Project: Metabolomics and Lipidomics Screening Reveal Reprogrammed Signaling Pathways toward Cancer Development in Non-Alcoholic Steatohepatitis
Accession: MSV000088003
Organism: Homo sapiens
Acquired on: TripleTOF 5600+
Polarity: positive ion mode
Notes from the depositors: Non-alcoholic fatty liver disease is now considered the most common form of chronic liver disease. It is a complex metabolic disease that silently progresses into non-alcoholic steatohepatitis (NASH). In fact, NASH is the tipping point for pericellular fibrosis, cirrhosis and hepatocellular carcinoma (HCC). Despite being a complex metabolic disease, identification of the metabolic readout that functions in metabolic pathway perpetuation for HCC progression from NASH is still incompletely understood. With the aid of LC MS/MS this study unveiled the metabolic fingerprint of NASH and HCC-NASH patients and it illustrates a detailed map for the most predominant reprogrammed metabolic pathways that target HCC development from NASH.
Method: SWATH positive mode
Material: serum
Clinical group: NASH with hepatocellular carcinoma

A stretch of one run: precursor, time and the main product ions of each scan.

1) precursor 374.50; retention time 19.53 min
strong (>30%): 331.2655 349.2750 347.2561 149.0234 319.2667 279.2325 329.2457 368.3136 227.1986
medium (5-30%): 105.0337 332.2645 305.2482 361.2752 320.2676 163.0752 350.2784 303.2733 135.1156 133.0970 301.2528 313.2495 351.2943

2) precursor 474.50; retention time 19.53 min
strong (>30%): 457.2396 452.3748 447.3515 341.3080 465.3556 464.3181 463.3441 445.1252 445.3330 421.3343 403.3237 461.3301 341.0196 429.3408
medium (5-30%): 458.2458 342.3135 453.3734 437.3405 383.2080 411.3339 427.3268 451.3560

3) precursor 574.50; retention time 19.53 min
strong (>30%): 562.3279 563.3327 503.2568 564.3323
medium (5-30%): 104.1080 504.2613 565.3324 505.2553 524.3751
weak (<5%): 184.0752 86.0975 561.3112

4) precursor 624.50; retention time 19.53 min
strong (>30%): 562.3262 563.3308 546.3507 610.1790
medium (5-30%): 611.1848 355.0673 184.0726 612.1797 620.2858 503.2520 616.1786 564.3261 547.3525 611.3520 618.4152 524.3683 104.1051 622.2874 356.0692 613.1799 221.0843 357.0695

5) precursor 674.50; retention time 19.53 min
strong (>30%): 562.3295 655.3820 656.4925 184.0737 563.3309 661.4456
medium (5-30%): 546.3584 657.4956 662.4514 429.0892 653.4296 669.3576 656.3880 616.1841 133.0857 664.4609 547.3665 663.4354 657.3856 524.3765 671.2887 564.3356

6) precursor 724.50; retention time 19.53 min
strong (>30%): 703.5793 722.5114 184.0744 562.3307 704.5804
medium (5-30%): 701.4147 705.5849 563.3351 705.4940 564.3416 682.4644 503.2602 710.4232 712.2040 706.4778 700.5110 708.4843 710.1996 700.4065 713.5041 706.5735 701.5547

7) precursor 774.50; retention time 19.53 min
strong (>30%): 766.5352 562.3301 767.5358 184.0753 756.5538 563.3320
medium (5-30%): 768.5461 546.3517 564.3339 757.5555 760.2219 503.2559 759.4960 758.2328 758.5573 759.2351 769.5448 763.5025 760.5909 771.1817 752.5257 750.4739

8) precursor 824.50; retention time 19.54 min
strong (>30%): 806.5754 562.3274 807.5772 810.5563 563.3344 184.0753 546.3556
medium (5-30%): 811.5627 577.5207 551.4988 549.4830 808.5723 804.5562 818.5568 820.5334 812.5466 814.5398 503.2499 821.5424 819.5154 564.3391 803.5201

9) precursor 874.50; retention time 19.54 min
strong (>30%): 562.3265 563.3344
medium (5-30%): 546.3544 854.5847 869.5655 564.3274 855.5587 547.3538 503.2554 870.5713 856.5282 853.5208 524.3668 868.5507 855.6278 858.5378 577.5145 870.0551 864.9723 862.4758
weak (<5%): 871.5588 867.5799

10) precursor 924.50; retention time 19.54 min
strong (>30%): 562.3308 546.3563 563.3348
medium (5-30%): 547.3617 564.3353 524.3705 503.2587 548.3610
weak (<5%): 487.2854 900.5513 627.5334 902.0439 922.0154 920.6683 904.0476

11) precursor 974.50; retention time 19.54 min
strong (>30%): 562.3300 546.3567 563.3340
medium (5-30%): 547.3552 564.3275 964.6300 548.3601 503.2530 524.3795
weak (<5%): 966.5583 965.6313 565.3331 971.5765 487.2714 951.6045

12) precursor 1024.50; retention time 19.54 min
strong (>30%): 562.3297 546.3568 563.3322 524.3730
medium (5-30%): 547.3607 564.3275 525.3798
weak (<5%): 565.3354 503.2529 1008.7245

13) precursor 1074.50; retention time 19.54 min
strong (>30%): 562.3281 1069.7163 1070.7141 563.3301 546.3533
medium (5-30%): 1071.7180 1050.7528 564.3300 547.3554 1068.6847 1052.6781 1066.6493 1072.7024
weak (<5%): 1056.5728 524.3752 1068.8766 1060.4601 1061.6338 1053.6692 1049.7506 565.3164 1062.6438

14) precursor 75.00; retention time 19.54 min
strong (>30%): 59.0493
medium (5-30%): 53.0009 69.0453 61.0288 60.0496 53.0377 65.0365
weak (<5%): 51.0210 53.9967 56.0477 60.0800 73.0646

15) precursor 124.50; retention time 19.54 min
strong (>30%): 118.0871 65.0378 59.0486 121.0276 58.0650
medium (5-30%): 73.0643 121.0854 77.0373 72.0806 109.0110 122.0979 79.0537 91.0533 59.0711 61.0299 74.0661 93.0585 100.0745 117.0807 92.0491 108.0814 89.0554

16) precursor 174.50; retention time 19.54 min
strong (>30%): 158.1547 149.0234
medium (5-30%): 135.1049 163.1264 150.0279 73.0654 135.0419 121.0277 170.0971 107.0517 159.1551 157.0921 162.1093 115.0526 133.0649 89.0616 128.0637 151.1133 112.8967 65.0376 163.0421 102.0944

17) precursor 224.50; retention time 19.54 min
strong (>30%): 149.0242 205.1606
medium (5-30%): 220.1847 159.0671 145.1017 141.0021 206.1682 219.1771 135.1170 207.1721 177.1299 177.0612 155.0743 150.0267 217.1072 173.0815 121.1032 165.0802 147.1165 222.1158 215.1727 73.0652

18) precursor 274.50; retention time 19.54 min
strong (>30%): 149.0247
medium (5-30%): 150.0278 205.0881
weak (<5%): 256.3004 121.0303 60.0820 57.0702

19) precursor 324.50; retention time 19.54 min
strong (>30%): 181.0849 317.1176 295.2286 237.1468 304.2961 107.0480 149.0587 279.2281
medium (5-30%): 147.0784 301.1401 151.0962 310.2373 313.2654 305.2566 319.2262 306.2560 300.3515 133.0977 131.0869 281.2419 227.1994 311.2436

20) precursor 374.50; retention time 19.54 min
strong (>30%): 331.2673 349.2819 329.2483 149.0243 279.2350 319.2642 347.2646 332.2707 368.3197 227.2014
medium (5-30%): 303.2704 313.2562 195.1359 301.2554 305.2487 350.2904 361.2870 163.0765 335.2672 353.2755 135.1173 365.2671

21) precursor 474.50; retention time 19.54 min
strong (>30%): 457.2393 341.3091 452.3759 465.3560 447.3509 341.0220 445.1256 421.3387 463.3439 464.3292 461.3260 403.3231 437.3397 453.3782 458.2459
medium (5-30%): 411.3333 445.3328 429.0915 427.3318 446.1230 451.3524 429.3422

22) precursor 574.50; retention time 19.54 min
strong (>30%): 562.3263 563.3306 503.2526 564.3285
medium (5-30%): 504.2566 104.1072 565.3323 505.2527 524.3691
weak (<5%): 560.5057 550.6247 184.0736 86.0963

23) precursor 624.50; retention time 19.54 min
strong (>30%): 562.3272 563.3259 546.3545 610.1848
medium (5-30%): 355.0722 503.2499 611.1882 184.0734 616.1745 612.1779 620.2866 487.2854 547.3616 564.3335 617.1732 356.0700 615.4290 622.2848 618.4264 610.4318 613.1887 617.4357

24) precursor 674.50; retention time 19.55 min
strong (>30%): 562.3295 655.3781 656.4979 661.4462 184.0740 563.3286
medium (5-30%): 657.5013 546.3537 662.4429 656.3921 653.4371 133.0868 659.4075 429.0873 564.3248 665.4894 355.0748 616.1754 650.4137 666.4761 664.4452 651.2834

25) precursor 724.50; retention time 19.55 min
strong (>30%): 703.5804 184.0758 722.5138 704.5792 562.3320
medium (5-30%): 563.3333 705.5861 701.4212 713.5010 706.5635 700.4141 718.5541 682.4640 503.2599 705.4753 546.3558 564.3413 133.0879 714.1935 177.1138 707.5448 185.0784

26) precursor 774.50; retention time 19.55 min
strong (>30%): 562.3284 766.5328 767.5386 184.0737 756.5616
medium (5-30%): 563.3279 768.5412 759.2402 752.5314 546.3568 758.2294 770.5469 564.3279 768.6454 757.5463 133.0865 503.2612 760.5980 768.1551 766.6475 761.5435 636.2601

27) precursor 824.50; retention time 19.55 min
strong (>30%): 806.5710 562.3304 807.5724 810.5576 184.0731 546.3580
medium (5-30%): 563.3289 808.5737 811.5563 820.5276 564.3301 503.2537 818.5222 812.5604 804.5406 803.5209 547.3524 802.9865 821.6973 813.5402 814.5558 802.5175

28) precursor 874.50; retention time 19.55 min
strong (>30%): 562.3263 546.3513
medium (5-30%): 563.3315 854.5745 564.3276 870.5553 524.3746 856.5808 503.2599 869.5778 547.3631 855.5869 861.5328 855.2133 870.0768 866.5455 866.4412 309.2784 857.2133 871.5277 862.5421 851.5815

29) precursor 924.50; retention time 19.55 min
strong (>30%): 562.3295 546.3542 563.3317
medium (5-30%): 547.3605 564.3297 503.2497 922.0266 920.6472 548.3605 913.5999
weak (<5%): 914.5697 524.3705 921.6765 487.2811 905.0976 906.6211 918.0194 916.0281 902.0413 907.2609 504.2614 919.5469

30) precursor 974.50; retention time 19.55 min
strong (>30%): 562.3310 546.3572 563.3323
medium (5-30%): 547.3575 564.3319 964.6263
weak (<5%): 503.2577 524.3774 966.6010 965.6165 953.6187 970.6094 956.5503 968.6442 958.1188

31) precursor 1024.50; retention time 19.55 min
strong (>30%): 562.3281 546.3566 524.3752 563.3333
medium (5-30%): 564.3336 547.3536 525.3747 503.2565
weak (<5%): 565.3295 1001.6698 1008.6986 1002.6565 548.3679

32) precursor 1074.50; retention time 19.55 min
strong (>30%): 562.3251 1069.7161 1070.7146 563.3315 546.3532
medium (5-30%): 1050.7374 564.3262 1071.7151 547.3553 1064.6229 1052.6812 1072.7177
weak (<5%): 524.3688 503.2484 1051.7286 565.3320 1054.7416 525.3730 1066.5942 1068.7086 1062.6443 1060.7323

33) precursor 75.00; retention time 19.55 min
strong (>30%): 59.0475
medium (5-30%): 53.0004 69.0433 60.0511 61.0266 68.0502 70.0628 55.0540 53.0375
weak (<5%): 73.0437 71.0550

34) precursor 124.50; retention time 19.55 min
strong (>30%): 118.0863 59.0497 58.0661 65.0401 73.0640 121.0297 72.0813
medium (5-30%): 77.0404 122.0978 91.0547 119.0879 109.0084 114.0950 81.0689 59.0733 55.0541 121.0889 107.0512 107.0712 100.0785 108.0816 60.0463

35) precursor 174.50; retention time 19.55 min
strong (>30%): 149.0239 158.1550
medium (5-30%): 135.0430 102.0919 163.0386 73.0652 150.0279 170.0989 107.0488 149.1189 93.0648 158.0939 135.1022 168.1376 163.1201 115.0533 65.0373 169.1215 151.1119 172.1080 142.0766 159.1566

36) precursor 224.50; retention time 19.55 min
strong (>30%): 149.0236 205.1585
medium (5-30%): 220.1837 159.0659 177.0558 219.1755 217.1093 207.1631 209.1564 203.1460 121.0304 222.1122 193.1574 214.0906 177.1255 119.0844 145.1015 158.0285 218.1861 176.1500 187.1047 206.1624

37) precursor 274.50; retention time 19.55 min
strong (>30%): 149.0229
medium (5-30%): 150.0266 205.0866
weak (<5%): 121.0276 57.0694 60.0802

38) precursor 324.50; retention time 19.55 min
strong (>30%): 181.0854 295.2256 317.1135 237.1481 149.0576 304.2992 300.3530 147.0806 301.1392 107.0469 305.2699
medium (5-30%): 279.2329 310.2384 313.2589 307.2474 151.0959 281.2445 312.3361 121.0963 69.0686 277.2135 95.0851

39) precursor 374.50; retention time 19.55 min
strong (>30%): 331.2628 149.0236 349.2792 347.2589 329.2495 279.2317 319.2665 368.3154
medium (5-30%): 355.2787 195.1281 133.0968 361.2867 135.1156 227.2005 333.2745 343.2598 287.2423 369.2481 350.2821 105.0341 332.2657 355.0745

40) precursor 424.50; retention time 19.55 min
strong (>30%): 279.2353 401.2711 105.0343 403.3187 414.3602 387.3255 419.3189 393.3120 403.2249 405.2358
medium (5-30%): 85.0292 280.2360 411.3328 409.2840 421.3275 391.2898 149.0243 405.3402 411.2626 406.2690 327.2639 359.2937

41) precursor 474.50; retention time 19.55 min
strong (>30%): 457.2355 452.3733 341.3062 463.3382 465.3560 447.3443 464.3230 445.1198 341.0207 445.3328 461.3269 429.3340
medium (5-30%): 458.2399 437.3389 403.3232 421.3333 253.0723 411.3239 459.2960 459.2349 462.3322 429.0923

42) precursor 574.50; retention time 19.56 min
strong (>30%): 562.3256 563.3300 503.2549 564.3273
medium (5-30%): 104.1059 504.2601 565.3306 505.2585 524.3730
weak (<5%): 550.6285 184.0741

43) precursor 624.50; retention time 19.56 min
strong (>30%): 562.3277 563.3239 610.1838 546.3520
medium (5-30%): 355.0702 184.0722 611.1850 616.1754 503.2508 487.2747 612.1815 617.4246 547.3591 620.2913 611.3636 618.4321 564.3321 357.0678 602.4083 622.2934 307.2620 617.1789

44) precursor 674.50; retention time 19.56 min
strong (>30%): 655.3821 562.3285 656.4952 661.4587 184.0741 563.3312 656.3907 429.0884
medium (5-30%): 662.4706 546.3560 616.1729 657.4943 657.3859 133.0868 665.4283 177.1144 664.4200 653.4441 663.4376 341.0212 547.3703 307.2665

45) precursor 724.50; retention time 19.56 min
strong (>30%): 703.5792 184.0745 722.5123 562.3296 704.5848
medium (5-30%): 563.3281 705.4786 705.5843 700.4180 701.4126 724.5105 703.4479 706.4847 702.4231 185.0763 503.2535 712.2004 564.3360 700.5170 682.4637 718.5690 721.4587

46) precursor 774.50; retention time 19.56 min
strong (>30%): 766.5253 562.3259 767.5352 756.5444 184.0723 563.3297 768.5297
medium (5-30%): 546.3515 758.5664 757.5667 758.2222 769.5546 503.2514 564.3232 309.2799 752.5632 768.1537 752.5110 760.2264 771.4990 760.5314 754.1658

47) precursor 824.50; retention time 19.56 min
strong (>30%): 806.5690 562.3264 807.5770 184.0733 563.3303
medium (5-30%): 810.5558 808.5687 546.3585 811.5632 503.2603 564.3298 803.5407 804.5484 816.5357 812.5701 818.5043 785.4642 814.5721 821.7289 815.5377 813.5164 820.5186

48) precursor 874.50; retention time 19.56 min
strong (>30%): 562.3290 563.3300 546.3521
medium (5-30%): 854.5701 869.5640 503.2499 866.5585 870.5801 564.3335 870.0724 855.5602 871.0848 856.5283 855.1762 872.5161 862.5053 863.5204 547.3541 858.5792 868.4896 860.5648 867.5414

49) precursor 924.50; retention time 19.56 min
strong (>30%): 562.3282 546.3553 563.3281
medium (5-30%): 547.3535 564.3303 922.0209 921.6481
weak (<5%): 903.5490 503.2573 920.6278 920.6661 913.5479 910.6312 911.5534 902.0499 909.5206 906.5753 904.0222 560.3934 912.5411 636.2641

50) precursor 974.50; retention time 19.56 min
strong (>30%): 562.3310 546.3577
medium (5-30%): 563.3363 547.3619 564.3291 548.3587 965.5786
weak (<5%): 503.2561 524.3730 968.5869 525.3771

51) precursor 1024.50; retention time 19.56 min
strong (>30%): 562.3268 546.3544 563.3318
medium (5-30%): 524.3721 547.3564 564.3242 525.3726 1001.6760 1010.6997
weak (<5%): 503.2504 1012.6571 1002.6371 1022.6143 1008.6853

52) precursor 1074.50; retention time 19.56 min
strong (>30%): 562.3248 1069.7185 1070.7236
medium (5-30%): 546.3513 563.3285 564.3264 1050.7462 1071.7218 547.3594 1066.6455 1072.7388 1052.6923 503.2620 1053.6903 524.3653
weak (<5%): 1057.7064 1060.5924 1068.6737 1059.7239 565.3382 1070.3096 1067.6365

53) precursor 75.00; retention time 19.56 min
strong (>30%): 59.0484
medium (5-30%): 53.0009 69.0424 61.0280 53.0377 60.0444 63.9965 73.0668 65.0384
weak (<5%): 70.0657 52.0194 58.0318

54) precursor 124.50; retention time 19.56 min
strong (>30%): 118.0847 65.0389 58.0661 59.0499 121.0287 72.0809
medium (5-30%): 77.0394 73.0647 91.0540 59.0725 93.0595 122.0959 114.0916 92.0468 79.0545 81.0677 107.0533 107.0708 67.0514 51.0224 119.0848 121.0873

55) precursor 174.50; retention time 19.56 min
strong (>30%): 158.1555 149.0235
medium (5-30%): 135.0439 163.0385 150.0275 170.0947 93.0690 107.0487 123.0820 91.0560 115.0568 162.0920 128.0613 156.0774 73.0658 163.1218 121.0291 65.0387 135.1071 59.0493 102.0909 158.0938

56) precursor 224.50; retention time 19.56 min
strong (>30%): 149.0233 205.1563
medium (5-30%): 220.1795 159.0630 173.0822 177.1288 149.0953 217.1101 150.0251 222.1143 219.1728 206.1679 209.1522 221.1873 121.0287 207.1651 73.0646 175.1484 105.0680 145.0999 140.9989 111.1155

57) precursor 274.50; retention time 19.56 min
strong (>30%): 149.0225
medium (5-30%): 150.0260 205.0845
weak (<5%): 256.2982 60.0800 121.0284

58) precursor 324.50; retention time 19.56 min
strong (>30%): 181.0871 237.1509 317.1172 279.2355 149.0617 295.2272 304.3013 107.0494 300.3553 301.1418 147.0815
medium (5-30%): 281.2492 277.2166 310.2415 151.0998 91.0559 219.0580 311.2411 217.1910 318.1200 305.1268 313.2639

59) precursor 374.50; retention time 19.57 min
strong (>30%): 149.0244 331.2623 329.2492 349.2849 279.2350 347.2592 368.3152 301.2539 355.2749 105.0332 319.2661
medium (5-30%): 350.2879 163.0754 305.2480 227.1998 313.2529 299.1671 195.1271 332.2699 353.2688 259.2493 287.2361

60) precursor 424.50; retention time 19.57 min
strong (>30%): 279.2314 387.3188 403.3191 105.0344 421.3274 401.2700 414.3596 411.3310 391.2913 393.3094 383.2856 355.2642 406.2633 385.3100 405.3410 405.2447 400.3448 280.2336 412.3168
medium (5-30%): 261.2234 133.0983 223.1706
